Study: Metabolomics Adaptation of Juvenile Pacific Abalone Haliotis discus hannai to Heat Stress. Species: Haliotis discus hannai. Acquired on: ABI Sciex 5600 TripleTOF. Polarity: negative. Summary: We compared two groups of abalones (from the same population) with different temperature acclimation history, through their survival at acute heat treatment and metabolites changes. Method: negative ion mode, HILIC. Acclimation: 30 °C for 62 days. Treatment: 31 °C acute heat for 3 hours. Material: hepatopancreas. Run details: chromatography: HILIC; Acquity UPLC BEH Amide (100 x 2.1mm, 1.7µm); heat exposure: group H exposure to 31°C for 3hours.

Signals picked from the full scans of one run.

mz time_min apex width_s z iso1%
134.871 3.96 1.6e3 16 - -
330.147 3.97 8.0e3 3 - -
322.076 3.97 5.9e3 4 1 18
385.180 3.97 3.6e3 4 - -
306.099 3.97 3.3e3 4 1 31
103.059 3.97 3.2e3 3 - -
246.087 3.97 3.2e3 4 - -
116.055 3.97 2.7e3 3 1 12
518.181 3.97 2.3e3 21 1 31
470.186 3.97 1.7e3 4 1 19
502.350 3.97 1.7e3 21 - -
530.345 3.97 1.6e3 32 - -
227.213 3.97 1.6e3 21 - -
72.012 3.97 1.5e3 3 - -
433.270 3.97 1.5e3 15 1 30
462.268 3.99 4.3e3 4 1 27
430.170 3.99 4.2e3 9 1 20
158.068 3.99 2.1e3 3 - -
245.126 3.99 1.7e3 6 - -
361.090 3.99 1.6e3 3 - -
274.106 4.01 2.8e3 4 - -
446.201 4.02 1.2e4 7 1 20
707.412 4.02 6.3e3 3 1 35
236.089 4.02 2.9e3 4 - -
354.132 4.02 1.5e3 4 - -
454.190 4.03 5.2e3 4 - -
368.148 4.03 2.8e3 5 - -
427.167 4.03 2.1e3 5 1 18
516.354 4.03 1.8e3 57 - -
261.042 4.05 4.0e3 4 1 9
88.044 4.05 1.6e3 4 - -
711.328 4.06 4.5e3 3 1 36
448.185 4.07 1.6e3 3 - -
187.118 4.08 1.5e4 3 1 12
395.204 4.08 9.6e3 3 1 18
272.112 4.08 7.4e3 3 1 23
449.181 4.08 6.7e3 4 1 20
310.130 4.08 5.2e3 3 - -
408.219 4.08 5.0e3 3 1 18
212.100 4.08 4.6e3 3 - -
101.029 4.08 4.2e3 4 - -
359.168 4.08 3.5e3 3 - -
451.350 4.08 3.4e3 6 1 31
292.145 4.08 3.1e3 3 - -
142.057 4.08 2.4e3 3 - -
76.973 4.08 2.4e3 29 - -
300.023 4.08 2.1e3 6 - -
154.999 4.08 2.0e3 6 - -
302.022 4.08 1.8e3 8 1 16
210.053 4.08 1.7e3 3 - -
100.044 4.08 1.4e3 4 - -
434.237 4.08 1.3e3 3 - -
288.090 4.10 9.4e3 4 1 18
183.024 4.10 8.8e3 3 1 7
225.171 4.10 7.5e3 17 1 14
280.118 4.10 6.1e3 3 - -
503.198 4.10 5.5e3 3 1 27
422.233 4.10 3.8e3 3 1 18
246.077 4.10 2.5e3 4 - -
344.083 4.10 2.1e3 9 - -
318.077 4.10 1.6e3 3 - -
152.009 4.10 1.6e3 22 - -
281.126 4.10 1.6e3 3 - -
511.172 4.10 1.5e3 3 1 42
383.161 4.10 1.5e3 5 - -
565.205 4.11 9.4e3 3 - -
150.049 4.11 9.4e3 3 1 6
364.104 4.11 5.1e3 4 1 16
345.097 4.11 3.2e3 4 - -
587.189 4.11 3.1e3 3 - -
440.096 4.11 2.6e3 4 - -
304.082 4.11 2.1e3 4 - -
348.140 4.11 2.0e3 3 1 18
316.167 4.11 1.9e3 4 - -
207.149 4.11 1.9e3 3 - -
380.073 4.11 1.6e3 5 - -
356.147 4.13 4.7e3 3 - -
238.087 4.13 2.6e3 3 - -
329.128 4.13 2.3e3 3 - -
661.311 4.13 1.4e3 4 1 37
389.094 4.14 6.7e3 4 1 18
454.190 4.14 5.1e3 4 1 20
190.082 4.14 1.3e3 4 - -
495.219 4.15 3.8e3 3 1 24
231.029 4.15 2.2e3 3 - -
101.065 4.15 1.8e3 4 - -
196.038 4.17 7.3e3 5 1 9
309.124 4.17 3.3e3 3 - -
278.129 4.17 1.9e3 5 - -
530.228 4.17 1.4e3 3 - -
508.306 4.18 6.8e3 3 - -
571.260 4.18 4.7e3 2 - -
438.231 4.18 4.5e3 4 - -
421.136 4.18 1.4e3 4 - -
111.952 4.20 7.8e3 3 - -
173.100 4.20 4.7e3 4 - -
255.116 4.20 2.0e3 2 - -
106.985 4.20 1.9e3 3 - -
268.125 4.20 1.6e3 4 - -
178.080 4.21 8.1e3 6 - -
